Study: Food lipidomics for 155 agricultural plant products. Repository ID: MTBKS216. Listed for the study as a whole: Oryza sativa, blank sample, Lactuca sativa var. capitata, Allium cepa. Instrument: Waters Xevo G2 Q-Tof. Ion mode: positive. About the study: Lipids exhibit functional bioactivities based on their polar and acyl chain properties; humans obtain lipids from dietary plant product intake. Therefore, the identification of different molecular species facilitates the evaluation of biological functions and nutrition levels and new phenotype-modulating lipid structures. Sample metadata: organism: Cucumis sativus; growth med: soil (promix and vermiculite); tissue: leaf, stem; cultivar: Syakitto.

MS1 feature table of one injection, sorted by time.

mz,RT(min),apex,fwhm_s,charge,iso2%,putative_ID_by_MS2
761.348,0.26,5.6e4,5,1,19,C38H58KO13+
138.056,0.26,8.2e3,5,1,-,
176.011,0.26,3.7e3,3,-,-,
155.155,0.26,1.9e3,5,-,-,
579.242,0.27,2.2e3,7,1,-,
599.297,0.29,1.4e4,5,-,-,
291.047,0.29,1.2e4,5,-,-,
177.056,0.29,1.9e3,7,-,-,
740.419,0.32,2.3e4,8,1,15,C38H62NO13+
663.372,0.32,5.0e3,8,-,-,
501.320,0.36,1.6e4,8,1,7,
578.368,0.36,7.5e3,7,1,-,
227.164,0.92,2.0e3,5,1,-,
221.117,1.05,2.4e3,7,1,-,
221.121,1.05,1.9e3,2,1,-,
205.088,1.31,3.2e3,6,1,-,
519.323,1.31,2.2e3,7,-,-,
316.285,1.32,4.7e3,7,1,-,
149.025,1.33,1.3e4,6,-,-,
518.323,1.33,8.1e3,11,1,-,
279.159,1.33,5.9e3,7,1,-,
476.278,1.38,1.9e3,5,-,-,
311.256,1.50,2.2e3,4,-,-,
353.267,1.53,3.9e3,6,1,-,
532.346,1.53,2.6e3,5,1,-,
318.300,1.54,4.9e3,5,-,-,
409.272,1.55,3.4e3,5,1,9,
1037.568,1.59,2.5e3,3,-,-,
1037.314,1.60,2.5e3,4,2,-,
521.340,1.60,1.8e3,4,-,-,
520.338,1.64,4.9e3,10,-,-,
618.424,1.74,4.0e3,5,-,-,
409.273,1.74,1.8e3,4,1,25,
1033.321,1.76,3.2e3,4,2,-,
1033.070,1.76,2.7e3,3,2,-,
619.431,1.77,1.9e3,4,-,-,
545.349,1.83,3.1e3,5,-,-,
546.364,1.83,3.1e3,5,1,-,
532.354,1.83,2.4e3,4,1,-,
504.322,1.84,1.4e4,4,1,8,
487.296,1.84,5.9e3,4,1,-,
518.338,1.84,1.9e3,4,1,-,
1022.072,1.88,2.1e3,3,2,-,
1022.325,1.88,2.0e3,5,1,-,
614.238,1.90,1.9e3,4,-,-,
615.240,1.90,2.1e3,4,-,-,
740.455,1.91,3.1e3,5,1,-,
496.337,1.93,8.9e3,5,1,-,
454.292,1.95,3.4e3,3,1,6,
1376.760,1.98,1.9e3,5,3,-,
1033.069,2.00,1.8e4,3,2,-,
1032.816,2.00,9.1e3,3,2,-,
393.278,2.00,3.4e3,4,-,-,
1376.750,2.00,2.6e3,5,3,-,
1082.875,2.00,1.9e3,4,3,-,
353.268,2.01,1.7e4,4,1,7,C21H37O4+
375.259,2.01,8.8e3,3,-,-,
261.222,2.01,5.6e3,5,1,-,
370.295,2.01,4.7e3,4,1,4,
384.311,2.01,2.6e3,5,1,-,
1022.820,2.04,5.8e3,4,1,-,
1022.570,2.05,3.9e3,5,2,-,
1023.320,2.05,3.1e3,7,-,-,
1022.315,2.05,1.8e3,5,-,-,
618.426,2.07,1.1e4,5,-,-,
619.431,2.07,1.1e4,4,1,7,
620.431,2.09,2.9e3,6,-,-,
686.444,2.09,1.9e3,7,1,-,
611.215,2.09,1.9e3,3,1,-,
798.488,2.10,3.7e3,3,1,12,
671.264,2.10,1.8e3,7,1,15,
671.272,2.11,2.1e3,6,1,-,
1029.320,2.13,5.5e4,4,1,-,
1029.070,2.13,4.5e4,4,2,-,
1029.822,2.13,3.4e4,4,1,-,
1028.819,2.13,2.1e4,4,-,-,
1371.422,2.13,6.6e3,4,3,-,
1033.076,2.14,5.0e3,4,2,-,
1032.824,2.16,4.7e3,6,2,-,
840.543,2.16,3.7e3,6,1,-,
856.538,2.18,8.0e3,6,1,-,
1032.834,2.18,2.6e3,8,2,-,
566.380,2.19,1.7e5,5,1,7,
629.258,2.19,1.5e4,5,1,19,
628.251,2.19,8.8e3,6,-,-,
383.315,2.19,5.5e3,4,1,4,
838.534,2.19,1.8e3,4,1,-,
617.414,2.28,3.5e3,10,-,-,
355.285,2.30,3.2e3,4,1,-,
263.239,2.30,3.1e3,4,-,-,
241.181,2.31,2.7e3,5,1,-,
301.237,2.31,2.6e3,3,-,-,
315.253,2.33,3.2e4,5,1,3,
593.274,2.35,2.7e3,5,1,9,
646.456,2.36,7.9e3,7,1,10,
1162.999,2.37,5.7e3,3,3,-,
618.428,2.38,3.2e3,7,-,-,
256.262,2.38,2.1e3,3,-,-,
826.522,2.40,8.6e3,4,1,14,
784.474,2.43,5.7e3,4,1,13,
1078.547,2.47,1.9e3,12,-,-,
638.438,2.47,1.9e3,6,-,-,
696.485,2.52,2.1e3,5,-,-,
654.433,2.54,2.3e3,5,-,-,
601.422,2.56,2.1e5,9,1,9,C40H57O4+
583.413,2.56,6.9e4,9,1,-,C40H55O3+
565.402,2.56,2.2e4,9,1,16,
1157.668,2.56,2.0e4,5,3,-,
181.122,2.56,6.4e3,9,1,-,
600.415,2.59,1.0e5,15,-,-,
599.409,2.59,7.7e3,11,-,-,
617.417,2.59,4.2e3,11,1,-,
1078.213,2.59,2.9e3,8,-,-,
840.543,2.59,2.5e3,9,1,-,
824.547,2.62,2.7e3,8,1,20,
415.299,2.62,1.9e3,6,-,-,
820.546,2.64,2.7e4,8,1,17,
418.773,2.64,3.4e3,7,2,-,
427.777,2.64,2.7e3,10,2,-,
184.074,2.64,2.2e3,6,-,-,
786.492,2.64,2.0e3,3,1,-,
419.779,2.66,9.0e3,7,2,-,
282.221,2.68,9.9e3,3,1,-,
607.287,2.68,4.8e3,6,1,-,
1073.216,2.70,5.5e3,4,-,-,
1072.214,2.70,4.7e3,3,3,-,
1073.549,2.70,4.6e3,3,-,-,
491.364,2.71,1.9e3,12,-,-,
601.422,2.72,5.4e5,6,1,10,C40H57O4+
583.412,2.72,4.3e4,6,-,-,C40H55O3+
986.602,2.72,1.0e4,5,1,19,
509.357,2.72,2.2e3,4,-,-,
221.155,2.74,2.1e3,5,-,-,
970.619,2.74,2.0e3,5,1,-,
804.535,2.77,6.4e3,6,1,-,
810.524,2.77,5.5e3,4,1,-,
794.532,2.77,1.8e3,9,1,-,
762.490,2.80,1.8e4,6,1,-,
284.294,2.80,8.4e3,5,1,-,
822.558,2.83,1.4e4,9,1,-,
419.782,2.83,2.6e3,9,-,-,
421.288,2.85,2.6e3,6,2,-,
848.575,2.90,7.4e4,6,1,-,
433.795,2.90,2.1e4,10,2,-,
441.792,2.90,1.0e4,8,2,-,
432.788,2.90,7.7e3,8,2,-,
184.074,2.90,4.6e3,8,-,-,
423.782,2.90,2.4e3,6,-,-,
806.529,2.93,3.4e4,7,1,-,
412.773,2.93,5.8e3,7,2,-,
410.776,2.93,4.1e3,10,2,-,
350.260,2.93,1.9e3,10,-,-,
824.547,2.96,7.7e4,8,1,16,
611.462,2.96,1.2e4,8,1,-,
829.503,2.96,6.0e3,9,-,-,
866.585,2.96,2.7e3,6,1,-,
865.575,2.96,2.3e3,10,-,-,
777.504,2.96,2.0e3,24,-,-,
838.555,2.96,1.9e3,11,-,-,
773.514,2.99,1.2e4,6,1,-,
812.527,2.99,4.5e3,13,-,-,
573.411,2.99,3.6e3,5,-,-,
591.446,2.99,2.6e3,5,-,-,
798.561,2.99,2.1e3,32,-,-,
600.414,3.05,5.0e4,7,-,-,
434.801,3.05,6.9e3,11,2,-,
850.591,3.06,2.2e4,7,1,-,
442.800,3.06,5.0e3,9,2,-,
442.796,3.09,3.9e3,17,2,-,
421.782,3.09,3.2e3,9,-,-,
599.412,3.09,2.8e3,6,-,-,
413.781,3.09,2.5e3,11,-,-,
279.156,3.09,2.5e3,14,-,-,
808.547,3.12,1.8e4,15,1,-,
772.545,3.12,2.0e3,14,1,-,
450.356,3.12,1.8e3,8,-,-,
585.427,3.15,1.6e5,8,1,10,Antheraxanthin; C40H56O3 [M+H]+
567.417,3.15,8.0e4,8,1,9,C40H55O2+
584.420,3.15,4.5e4,9,-,-,
391.283,3.15,4.4e4,9,1,-,
149.023,3.15,1.2e4,9,1,-,
181.122,3.15,9.1e3,10,1,-,
736.487,3.15,8.8e3,6,-,-,
395.366,3.15,8.7e3,13,1,-,
167.034,3.15,6.4e3,9,-,-,
788.542,3.15,5.1e3,9,1,-,
424.790,3.18,8.0e3,10,2,-,
371.315,3.18,3.4e3,13,-,-,
826.592,3.22,8.4e4,7,1,14,
858.526,3.22,4.9e4,7,-,-,
430.801,3.22,2.0e4,7,2,-,
422.804,3.22,1.5e4,11,2,-,
339.269,3.22,9.2e3,7,2,-,
784.546,3.25,1.3e5,7,1,-,
409.778,3.25,1.4e4,7,2,-,
401.780,3.25,9.1e3,9,-,-,
331.273,3.25,2.7e3,13,-,-,
142.027,3.25,2.1e3,13,-,-,
592.457,3.29,1.6e4,7,1,-,
833.525,3.29,4.2e3,11,-,-,
852.608,3.29,3.8e3,11,1,-,
576.433,3.29,3.8e3,14,-,-,
810.560,3.29,3.6e3,20,1,-,
790.561,3.29,2.5e3,15,1,-,
802.562,3.29,2.2e3,9,-,-,
338.340,3.36,5.7e4,6,1,-,
397.382,3.36,1.1e4,6,-,-,
750.504,3.36,8.4e3,12,-,-,
596.478,3.36,3.2e3,16,-,-,
859.542,3.40,2.2e4,10,-,-,
755.520,3.40,1.2e4,8,1,-,
874.542,3.40,6.5e3,10,-,-,
820.524,3.40,6.0e3,14,-,-,
823.583,3.40,3.3e3,11,-,-,
808.534,3.40,2.8e3,10,-,-,
414.299,3.43,1.9e3,16,-,-,
551.423,3.46,6.1e5,6,1,10,
568.425,3.46,1.0e5,8,-,-,
569.431,3.46,8.4e4,6,1,-,
953.563,3.46,4.0e4,12,-,-,
533.412,3.46,1.2e4,6,1,-,
459.360,3.46,8.1e3,6,-,-,
175.148,3.46,4.7e3,6,-,-,
413.798,3.46,4.4e3,10,2,-,
717.530,3.46,3.9e3,14,-,-,
333.256,3.46,2.8e3,12,-,-,
835.541,3.50,1.7e5,8,-,-,
724.489,3.50,1.1e5,6,1,-,
764.525,3.50,2.2e4,8,1,-,
595.472,3.50,1.8e4,19,-,-,
614.427,3.50,1.2e4,8,-,-,
627.476,3.50,6.6e3,12,-,-,
549.409,3.50,4.8e3,12,-,-,
786.543,3.50,4.7e3,19,-,-,
820.539,3.50,3.6e3,17,-,-,
322.265,3.50,3.4e3,25,2,-,
855.636,3.50,2.2e3,8,-,-,
135.117,3.50,2.1e3,6,-,-,
410.775,3.50,1.8e3,21,2,-,
954.615,3.53,1.7e6,6,1,-,
957.621,3.53,6.7e4,6,-,-,
613.481,3.53,5.4e4,6,1,9,
752.523,3.53,9.3e3,11,1,-,
776.536,3.53,8.5e3,17,-,-,
812.579,3.53,5.3e3,11,-,-,
792.564,3.53,4.5e3,8,-,-,
335.257,3.53,3.7e3,6,-,-,
760.510,3.57,7.7e4,8,-,-,
833.517,3.57,2.8e4,8,-,-,
1485.000,3.57,9.9e3,6,1,-,
801.533,3.57,2.2e3,13,-,-,
778.536,3.60,2.2e6,11,1,-,C44H76NO8P [M+H]+
782.546,3.60,9.2e3,8,-,-,
778.751,3.60,3.4e3,8,-,-,
736.489,3.64,2.8e5,6,1,12,PE 36:6; C41H70NO8P [M+H]+
762.526,3.64,1.2e5,9,1,-,PG 34:3; C40H73O10P [M+NH4]+
573.486,3.64,7.5e4,11,1,-,
745.500,3.64,5.9e4,9,1,-,
1523.034,3.64,2.7e4,8,1,50,
1514.022,3.64,2.2e4,15,-,-,
740.520,3.64,1.0e4,8,1,-,
726.506,3.67,5.0e4,7,1,-,C40H73NO8P+
728.520,3.67,2.8e4,9,1,10,
1487.013,3.67,2.0e4,9,1,-,
837.558,3.67,1.6e4,11,-,-,
597.485,3.67,9.2e3,11,-,-,
709.482,3.67,8.6e3,7,-,-,
686.473,3.67,5.4e3,7,1,-,
1491.009,3.67,2.8e3,15,-,-,
785.563,3.67,2.0e3,17,1,-,
956.630,3.71,1.1e5,7,-,-,
551.423,3.71,1.0e5,9,1,10,
754.536,3.71,9.3e4,9,1,-,
568.425,3.71,3.3e4,9,1,-,
767.542,3.71,2.0e4,7,1,-,
835.533,3.71,1.7e4,9,-,-,
790.545,3.71,8.5e3,13,-,-,
549.486,3.71,3.8e3,9,-,-,
777.516,3.71,3.6e3,22,-,-,
567.419,3.71,3.5e3,13,-,-,
850.569,3.71,2.1e3,11,-,-,
411.782,3.71,1.9e3,15,-,-,
429.372,3.75,4.4e4,7,-,-,
712.492,3.75,7.5e3,11,1,-,
1489.058,3.75,6.0e3,22,-,-,
424.791,3.75,5.5e3,11,-,-,
792.560,3.78,3.3e6,7,1,15,
613.481,3.78,3.5e5,7,1,-,C39H64O5 [M+H]+
775.535,3.78,3.9e4,7,1,-,
696.540,3.78,3.8e4,7,-,-,
335.258,3.78,2.9e4,9,1,-,
595.471,3.78,2.0e4,7,1,-,
716.557,3.78,1.2e4,7,-,-,
337.272,3.78,7.9e3,7,-,-,
552.498,3.78,6.6e3,7,-,-,
616.493,3.78,5.5e3,9,-,-,
780.551,3.82,5.2e5,13,1,14,C44H78NO8P [M+H]+
1477.036,3.82,3.2e4,6,1,-,
742.539,3.82,1.5e4,18,1,-,
1555.080,3.82,1.5e4,7,-,-,
863.572,3.82,1.1e4,9,1,-,
700.492,3.82,6.6e3,13,1,-,
765.549,3.82,5.5e3,11,-,-,
1518.073,3.82,3.5e3,11,1,-,
835.599,3.82,3.2e3,11,-,-,
1475.022,3.82,2.4e3,15,1,-,
1462.006,3.82,2.2e3,15,-,-,
1517.064,3.82,1.9e3,22,-,-,
1541.074,3.82,1.8e3,17,-,-,
932.627,3.86,6.6e5,6,1,17,
702.505,3.86,7.5e4,9,1,-,
739.514,3.86,5.4e4,11,1,-,
1465.028,3.86,3.9e4,9,1,40,
730.535,3.86,1.4e4,13,1,-,
1501.047,3.86,7.1e3,9,-,-,
1463.012,3.86,3.2e3,15,-,-,
768.559,3.89,2.4e5,7,1,-,
549.485,3.89,6.9e4,6,-,-,
721.499,3.89,3.8e4,9,-,-,
429.372,3.89,3.1e4,9,-,-,
589.482,3.89,3.0e4,13,-,-,
806.567,3.89,2.8e4,7,1,14,
599.500,3.89,3.3e3,11,-,-,
711.496,3.89,1.9e3,13,-,-,
764.541,3.93,1.7e5,9,-,-,
575.502,3.93,1.3e5,9,1,-,
747.514,3.93,9.2e4,9,1,-,
1503.064,3.93,8.1e4,11,1,45,
1441.026,3.93,1.5e4,9,1,-,
1494.043,3.93,9.9e3,11,1,-,
553.504,3.93,2.6e3,22,-,-,
1529.094,3.93,2.3e3,15,-,-,
850.596,3.93,1.8e3,20,-,-,
756.552,3.97,2.3e6,9,1,12,PC 34:3; C42H78NO8P [M+H]+
1470.053,3.97,8.7e4,9,-,-,
723.515,3.97,3.3e4,9,1,-,
1479.062,3.97,2.0e4,9,1,40,
1461.022,3.97,1.5e4,9,-,-,
1439.033,3.97,7.5e3,9,-,-,
1474.061,3.97,3.7e3,11,1,-,
1516.107,3.97,2.6e3,13,-,-,
714.505,4.00,9.2e5,9,1,-,
794.575,4.00,3.2e5,9,1,16,
1428.007,4.00,1.2e5,11,1,39,
1491.054,4.00,2.5e4,11,1,41,
1496.066,4.00,2.3e4,6,1,41,
717.514,4.00,2.0e4,13,1,-,
1464.032,4.00,1.8e4,11,-,-,
1538.116,4.00,1.5e4,9,-,-,
744.552,4.00,9.7e3,11,1,-,
1533.092,4.00,6.8e3,6,1,-,
1432.022,4.00,4.4e3,13,-,-,
814.606,4.00,3.8e3,13,-,-,
777.548,4.00,3.7e3,6,-,-,
782.469,4.00,3.4e3,13,-,-,
782.567,4.04,5.5e5,8,1,-,
766.556,4.04,1.0e5,8,1,-,C40H81NO10P+
577.516,4.04,8.7e4,8,1,9,
749.530,4.04,5.1e4,8,1,-,
704.520,4.04,3.4e4,11,1,-,
1443.044,4.04,1.5e4,8,1,-,
1506.078,4.04,1.2e4,15,-,-,
742.528,4.04,9.3e3,6,-,-,
1531.097,4.04,8.8e3,13,-,-,
1454.028,4.04,8.4e3,13,-,-,
687.495,4.04,7.1e3,8,1,-,
1456.035,4.04,3.8e3,13,-,-,
1564.129,4.04,2.8e3,8,1,57,
1522.092,4.04,2.0e3,13,-,-,
934.646,4.07,2.8e4,8,-,-,
1532.081,4.07,3.8e3,13,-,-,
820.591,4.11,7.9e4,8,-,-,
732.552,4.11,4.6e4,8,1,-,
690.506,4.11,1.1e4,6,1,-,
322.267,4.11,6.6e3,17,2,-,
392.775,4.11,5.8e3,6,2,-,
826.593,4.11,5.2e3,11,1,-,
413.799,4.11,5.0e3,13,-,-,
808.583,4.14,4.7e4,7,1,-,
913.672,4.14,7.3e3,9,-,-,
1445.052,4.14,7.1e3,17,1,-,
904.564,4.14,2.5e3,11,-,-,
758.565,4.18,1.5e6,11,1,12,PC 34:2; C42H80NO8P [M+H]+
770.575,4.18,5.4e5,9,1,13,
591.497,4.18,7.4e4,9,-,-,
1516.129,4.18,2.9e4,9,-,-,
730.537,4.18,2.0e4,9,1,-,
1469.066,4.18,1.9e4,9,-,-,
1472.078,4.18,1.4e4,7,1,-,
1523.123,4.18,1.4e4,7,-,-,
1511.106,4.18,1.0e4,9,-,-,
313.274,4.18,9.0e3,13,-,-,
1519.119,4.18,7.4e3,9,1,28,
335.257,4.18,7.3e3,9,-,-,
816.622,4.18,6.5e3,11,-,-,
680.522,4.18,5.3e3,13,1,-,
869.645,4.18,4.3e3,15,-,-,
1421.057,4.18,3.0e3,13,-,-,
1529.099,4.18,2.2e3,11,-,-,
1483.084,4.18,2.1e3,9,-,-,
